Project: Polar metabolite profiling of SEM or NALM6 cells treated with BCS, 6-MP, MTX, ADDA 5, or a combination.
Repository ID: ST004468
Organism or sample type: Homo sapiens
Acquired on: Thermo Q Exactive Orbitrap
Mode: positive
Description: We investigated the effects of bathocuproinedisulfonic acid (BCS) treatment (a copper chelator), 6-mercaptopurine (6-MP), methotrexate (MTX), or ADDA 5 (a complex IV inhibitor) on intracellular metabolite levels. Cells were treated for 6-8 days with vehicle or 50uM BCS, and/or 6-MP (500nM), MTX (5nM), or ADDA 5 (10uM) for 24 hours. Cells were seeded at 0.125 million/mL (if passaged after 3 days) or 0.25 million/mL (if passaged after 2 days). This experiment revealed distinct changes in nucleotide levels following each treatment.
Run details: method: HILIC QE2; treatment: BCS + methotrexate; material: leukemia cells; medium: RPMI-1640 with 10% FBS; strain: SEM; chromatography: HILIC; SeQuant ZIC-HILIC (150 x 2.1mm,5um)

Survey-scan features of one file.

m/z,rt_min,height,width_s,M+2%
98.984,8.84,2.6e5,16,-
363.070,8.84,2.3e5,9,-
181.049,8.84,1.6e5,18,-
129.066,8.86,8.5e5,15,-
319.063,8.86,7.4e5,37,-
395.015,8.86,3.6e5,19,-
282.081,8.86,2.6e5,28,-
257.999,8.86,2.2e5,12,-
164.091,8.86,2.0e5,19,-
211.019,8.86,1.7e5,6,-
164.143,8.86,1.5e5,9,-
431.078,8.86,1.3e5,13,-
117.076,8.86,1.2e5,9,-
316.113,8.86,1.1e5,9,-
390.059,8.89,1.2e6,18,-
408.113,8.89,9.9e5,23,-
307.113,8.89,3.6e5,53,-
355.022,8.89,3.4e5,15,-
309.129,8.89,3.1e5,15,-
189.196,8.89,2.7e5,23,-
414.059,8.89,2.5e5,13,-
284.076,8.89,2.1e5,13,-
144.048,8.89,2.0e5,32,-
416.997,8.89,1.5e5,12,-
301.054,8.89,1.3e5,7,-
275.076,8.91,1.2e6,32,-
110.071,8.91,9.4e5,22,-
164.085,8.91,5.4e5,21,-
322.113,8.91,3.0e5,12,-
345.092,8.91,2.4e5,59,-
415.097,8.91,2.0e5,18,-
232.101,8.91,2.0e5,41,-
257.065,8.91,1.4e5,18,-
513.146,8.91,1.3e5,18,-
319.113,8.91,1.1e5,16,-
293.086,8.94,9.8e5,31,-
380.081,8.94,8.4e5,16,-
223.092,8.94,6.3e5,13,-
119.045,8.94,3.4e5,12,-
315.068,8.94,3.3e5,19,-
405.208,8.94,3.1e5,13,-
582.989,8.94,3.0e5,23,-
379.097,8.94,3.0e5,16,-
279.090,8.94,2.2e5,25,-
164.067,8.94,2.1e5,23,-
165.066,8.94,1.9e5,22,-
281.097,8.94,1.9e5,13,-
227.055,8.94,1.7e5,25,-
285.104,8.94,1.5e5,7,-
379.134,8.94,1.4e5,10,-
433.330,8.94,1.3e5,23,-
150.055,8.94,1.3e5,12,-
297.057,8.94,1.3e5,6,-
377.166,8.94,1.3e5,9,-
156.066,8.94,1.1e5,18,-
320.097,8.94,1.1e5,7,-
238.082,8.94,1.0e5,15,-
355.067,8.96,7.8e5,31,-
419.081,8.96,7.0e5,16,-
265.111,8.96,6.8e5,32,-
276.090,8.96,5.6e5,16,-
214.032,8.96,5.2e5,13,-
207.097,8.96,5.1e5,16,-
177.087,8.96,3.9e5,21,-
383.011,8.96,2.8e5,10,-
429.124,8.96,2.6e5,15,-
407.129,8.96,2.2e5,23,-
343.076,8.96,2.1e5,16,-
406.097,8.96,2.0e5,25,-
248.095,8.96,1.7e5,16,-
188.103,8.96,1.7e5,9,-
360.091,8.96,1.2e5,15,-
138.066,8.96,1.1e5,7,-
155.034,8.96,1.0e5,12,-
391.097,8.99,9.2e5,12,-
248.035,8.99,4.9e5,10,-
123.040,8.99,3.9e5,22,-
379.086,8.99,2.9e5,12,-
194.052,8.99,2.8e5,10,-
329.145,8.99,2.3e5,16,-
410.118,8.99,1.7e5,21,-
272.076,8.99,1.7e5,16,-
425.129,8.99,1.5e5,9,-
373.123,8.99,1.3e5,16,-
389.020,8.99,1.3e5,6,-
182.052,8.99,1.1e5,7,-
339.108,9.01,6.5e5,7,-
72.081,9.01,4.1e5,15,-
353.118,9.01,3.3e5,38,-
267.118,9.01,2.7e5,41,-
370.052,9.01,1.7e5,9,-
228.111,9.01,1.6e5,6,-
229.129,9.01,1.3e5,12,-
181.061,9.01,1.2e5,19,-
445.108,9.01,1.2e5,12,-
163.112,9.01,1.1e5,9,-
203.103,9.03,1.2e6,6,-
181.097,9.03,7.6e5,31,-
173.092,9.03,6.5e5,6,-
414.005,9.03,5.5e5,6,-
351.102,9.03,2.8e5,42,-
73.789,9.03,2.5e5,16,-
211.071,9.03,2.3e5,22,-
211.108,9.03,1.6e5,22,-
233.113,9.03,1.4e5,6,-
227.183,9.03,1.3e5,19,-
279.118,9.03,1.2e5,15,-
192.040,9.03,1.2e5,7,-
374.129,9.06,3.4e5,12,-
332.561,9.06,2.8e5,15,-
460.203,9.06,1.9e5,23,-
143.081,9.06,1.8e5,9,-
318.092,9.06,1.7e5,13,-
184.108,9.06,1.6e5,23,-
301.066,9.06,1.4e5,21,-
136.062,9.08,8.5e5,15,-
243.097,9.08,7.1e5,22,-
686.095,9.08,3.3e5,10,-
428.036,9.08,3.2e5,12,-
542.068,9.08,2.1e5,9,-
314.134,9.08,1.5e5,9,-
195.123,9.08,1.4e5,25,-
111.092,9.08,1.3e5,22,-
437.092,9.11,7.7e5,20,-
73.790,9.11,5.5e5,10,-
412.098,9.11,2.7e5,23,-
179.064,9.11,2.6e5,37,-
293.145,9.11,1.6e5,9,-
190.050,9.11,1.5e5,34,-
123.055,9.13,9.8e5,16,-
192.087,9.13,7.4e5,18,-
110.027,9.13,7.0e5,10,-
458.086,9.13,1.8e5,13,-
73.901,9.13,1.6e5,9,-
169.986,9.13,1.4e5,9,-
183.040,9.16,8.4e5,15,-
236.076,9.16,6.8e5,12,-
130.033,9.16,4.6e5,13,-
169.058,9.16,4.4e5,13,-
147.057,9.16,4.0e5,7,-
122.071,9.16,3.6e5,34,-
85.052,9.16,3.5e5,7,-
789.129,9.16,3.0e5,10,-
167.048,9.16,2.8e5,19,-
170.096,9.16,1.9e5,25,-
144.029,9.16,1.7e5,21,-
270.102,9.16,1.5e5,32,-
130.043,9.18,1.2e6,20,-
219.061,9.18,1.0e6,18,-
130.058,9.18,6.4e5,18,-
147.086,9.18,5.5e5,16,-
147.064,9.18,5.1e5,13,-
251.036,9.18,4.5e5,10,-
75.031,9.18,2.5e5,15,-
80.049,9.18,2.4e5,13,-
84.047,9.18,1.9e5,10,-
399.250,9.18,1.6e5,35,-
148.004,9.20,6.9e5,12,-
153.029,9.20,3.8e5,13,-
222.061,9.20,3.8e5,25,-
108.011,9.20,2.5e5,10,-
163.133,9.20,2.0e5,61,-
213.160,9.20,1.7e5,40,-
951.041,9.20,1.3e5,13,-
551.073,9.23,6.4e5,20,-
244.165,9.23,2.4e5,25,-
72.044,9.23,1.7e5,9,-
85.052,9.25,5.1e5,6,-
486.071,9.25,2.4e5,12,-
626.977,9.25,2.4e5,25,-
144.982,9.28,5.3e5,37,-
203.103,9.28,5.0e5,9,-
394.078,9.28,3.8e5,19,-
147.059,9.28,2.9e5,13,-
147.095,9.28,2.8e5,19,-
375.040,9.30,1.1e6,23,-
416.067,9.30,4.7e5,19,-
237.006,9.30,3.8e5,19,-
130.067,9.30,3.7e5,13,-
284.028,9.30,2.6e5,9,-
235.634,9.30,1.7e5,10,-
473.119,9.33,3.8e5,9,-
344.097,9.33,2.5e5,38,-
950.931,9.33,2.3e5,18,-
124.063,9.33,2.2e5,37,-
197.044,9.33,1.8e5,18,-
343.075,9.33,1.7e5,18,-
95.013,9.35,1.1e6,20,-
311.050,9.35,9.7e5,12,-
267.061,9.35,7.9e5,12,-
344.072,9.35,4.4e5,18,-
113.023,9.35,4.4e5,20,-
361.182,9.35,4.1e5,15,-
517.129,9.35,3.2e5,16,-
276.998,9.35,2.9e5,15,-
296.051,9.35,2.8e5,18,-
202.082,9.35,2.2e5,16,-
350.108,9.35,2.1e5,22,-
552.075,9.35,1.9e5,9,-
493.110,9.38,6.9e5,12,-
363.114,9.38,6.2e5,13,-
111.008,9.38,3.3e5,23,-
263.100,9.38,3.1e5,9,-
463.119,9.38,3.1e5,20,-
255.016,9.38,3.0e5,19,-
181.061,9.38,2.6e5,16,-
223.071,9.38,2.6e5,10,-
168.065,9.38,2.2e5,22,-
187.024,9.38,2.1e5,9,-
304.113,9.38,2.0e5,13,-
279.090,9.38,1.8e5,15,-
414.059,9.38,1.7e5,9,-
124.087,9.38,1.6e5,18,-
274.055,9.38,1.5e5,16,-
338.071,9.38,1.4e5,10,-
291.082,9.40,1.2e6,15,-
197.056,9.40,1.0e6,12,-
378.083,9.40,9.7e5,18,-
74.024,9.40,9.0e5,12,-
90.055,9.40,8.8e5,12,-
157.061,9.40,8.2e5,18,-
134.058,9.40,6.1e5,10,-
158.154,9.40,4.6e5,76,-
365.104,9.40,4.3e5,15,-
177.066,9.40,3.9e5,13,-
334.124,9.40,3.7e5,13,-
399.012,9.40,2.9e5,15,-
312.082,9.40,2.6e5,20,-
70.029,9.40,2.1e5,7,-
435.019,9.40,2.0e5,7,-
474.082,9.40,1.9e5,12,-
360.149,9.40,1.9e5,7,-
377.038,9.40,1.7e5,9,-
360.092,9.40,1.7e5,22,-
211.071,9.40,1.5e5,20,-
360.060,9.42,1.2e6,20,-
199.021,9.42,9.4e5,15,-
136.060,9.42,8.2e5,12,-
232.043,9.42,7.9e5,15,-
666.131,9.42,6.7e5,13,-
213.087,9.42,5.6e5,15,-
368.081,9.42,5.4e5,16,-
318.081,9.42,5.2e5,13,-
265.103,9.42,5.1e5,18,-
365.082,9.42,4.8e5,18,-
195.076,9.42,4.8e5,18,-
209.056,9.42,4.7e5,10,-
447.105,9.42,4.2e5,13,-
248.124,9.42,3.9e5,20,-
264.084,9.42,3.7e5,10,-
272.087,9.42,3.5e5,12,-
171.029,9.42,3.5e5,7,-
222.097,9.42,3.1e5,18,-
449.103,9.42,3.0e5,16,-
346.113,9.42,2.7e5,18,-
377.086,9.42,2.6e5,20,-
434.093,9.42,2.3e5,16,-
205.082,9.42,2.2e5,15,-
348.091,9.42,2.2e5,23,-
199.071,9.42,2.2e5,12,-
163.050,9.42,2.1e5,10,-
376.042,9.42,2.1e5,20,-
567.050,9.42,2.1e5,13,-
126.019,9.42,2.0e5,15,-
393.113,9.42,1.8e5,13,-
363.103,9.42,1.8e5,12,-
417.113,9.42,1.7e5,10,-
228.050,9.42,1.6e5,10,-
343.113,9.42,1.6e5,19,-
339.103,9.45,1.2e6,16,-
264.071,9.45,1.1e6,13,-
429.059,9.45,1.0e6,12,-
351.043,9.45,9.5e5,13,-
537.041,9.45,9.4e5,20,-
364.098,9.45,9.3e5,10,-
364.123,9.45,8.7e5,16,-
382.042,9.45,8.6e5,13,-
433.108,9.45,7.4e5,13,-
87.044,9.45,7.3e5,12,-
296.097,9.45,7.1e5,15,-
204.044,9.45,6.7e5,16,-
324.092,9.45,6.2e5,18,-
295.113,9.45,5.6e5,23,-
155.045,9.45,4.9e5,13,-
149.071,9.45,4.9e5,15,-
345.043,9.45,4.8e5,9,-
134.045,9.45,4.8e5,7,-
386.118,9.45,4.7e5,13,-
381.113,9.45,4.6e5,26,-
385.069,9.45,4.6e5,10,-
160.060,9.45,4.2e5,13,-
320.108,9.45,4.1e5,15,-
421.107,9.45,4.1e5,15,-
230.027,9.45,3.7e5,10,-
256.092,9.45,3.7e5,32,-
320.060,9.45,3.6e5,16,-
285.070,9.45,3.2e5,12,-
308.097,9.45,3.2e5,25,-
127.039,9.45,3.1e5,16,-
183.076,9.45,2.8e5,13,-
235.092,9.45,2.7e5,26,-
262.103,9.45,2.7e5,12,-
359.107,9.45,2.6e5,13,-
458.085,9.45,2.6e5,13,-
413.064,9.45,2.4e5,15,-
415.098,9.45,2.4e5,16,-
344.059,9.45,2.4e5,12,-
375.091,9.45,2.4e5,31,-
100.076,9.45,2.3e5,10,-
214.032,9.45,2.3e5,18,-
331.077,9.45,2.2e5,15,-
272.076,9.45,2.1e5,15,-
342.102,9.45,2.1e5,12,-
424.108,9.45,2.0e5,15,-
456.058,9.45,2.0e5,31,-
252.071,9.45,2.0e5,12,-
155.034,9.45,2.0e5,16,-
376.086,9.45,2.0e5,18,-
375.102,9.45,1.8e5,15,-
144.029,9.45,1.8e5,12,-
407.129,9.45,1.8e5,20,-
423.124,9.45,1.7e5,18,-
309.092,9.45,1.7e5,12,-
419.093,9.45,1.5e5,10,-
379.134,9.45,1.4e5,16,-
346.087,9.45,1.4e5,18,-
125.023,9.45,1.3e5,12,-
433.331,9.45,1.2e5,15,-
185.056,9.47,1.1e6,18,-
172.060,9.47,1.1e6,12,-
221.077,9.47,8.0e5,16,-
393.102,9.47,7.7e5,16,-
178.071,9.47,7.6e5,13,-
316.065,9.47,6.6e5,15,-
361.085,9.47,6.0e5,13,-
301.052,9.47,5.6e5,9,-
248.076,9.47,5.5e5,20,-
340.087,9.47,5.3e5,19,-
350.119,9.47,4.3e5,26,-
164.055,9.47,4.3e5,15,-
323.108,9.47,4.2e5,31,-
206.066,9.47,4.2e5,15,-
258.060,9.47,4.2e5,23,-
170.045,9.47,4.2e5,12,-
213.048,9.47,4.0e5,10,-
352.087,9.47,3.3e5,19,-
216.050,9.47,2.7e5,13,-
312.092,9.47,2.7e5,22,-
366.102,9.47,2.5e5,15,-
431.093,9.47,2.3e5,19,-
140.034,9.47,2.2e5,19,-
349.087,9.47,2.1e5,23,-
384.089,9.47,2.1e5,15,-
261.071,9.47,2.0e5,19,-
301.066,9.47,2.0e5,15,-
127.050,9.47,1.9e5,20,-
165.066,9.47,1.8e5,7,-
175.043,9.47,1.8e5,18,-
365.118,9.47,1.8e5,15,-
190.082,9.47,1.7e5,10,-
298.054,9.47,1.6e5,9,-
380.118,9.47,1.4e5,10,-
182.045,9.47,1.4e5,7,-
178.123,9.47,1.3e5,16,-
290.098,9.50,1.2e6,10,-
86.060,9.50,7.7e5,13,-
249.071,9.50,4.0e5,9,-
101.060,9.50,3.8e5,12,-
203.114,9.50,3.3e5,12,-
377.118,9.50,2.5e5,18,-
246.108,9.50,2.2e5,10,-
285.094,9.50,1.3e5,12,-
355.067,9.52,9.8e5,9,-
508.110,9.52,6.0e5,7,-
369.053,9.52,4.2e5,12,-
281.061,9.52,3.7e5,31,-
315.081,9.52,2.8e5,15,-
425.043,9.52,2.0e5,12,-
338.119,9.55,7.9e5,9,-
241.082,9.55,4.3e5,23,-
346.062,9.55,2.3e5,9,-
509.161,9.55,2.0e5,7,-
74.096,9.57,7.7e5,99,-
198.051,9.57,6.8e5,12,-
85.052,9.57,1.4e5,9,-
149.058,9.59,1.2e6,15,-
136.064,9.59,1.2e6,12,-
76.039,9.59,8.4e5,16,-
130.045,9.59,8.1e5,20,-
85.028,9.59,6.2e5,16,-
232.092,9.59,4.6e5,15,-
89.055,9.59,2.4e5,18,-
384.114,9.59,2.2e5,15,-
131.034,9.62,1.1e6,15,-
96.044,9.62,7.8e5,18,-
86.096,9.62,5.5e5,7,-
317.082,9.62,4.6e5,9,-
131.056,9.62,3.0e5,9,-
179.064,9.62,3.0e5,29,-
170.096,9.62,2.4e5,182,-
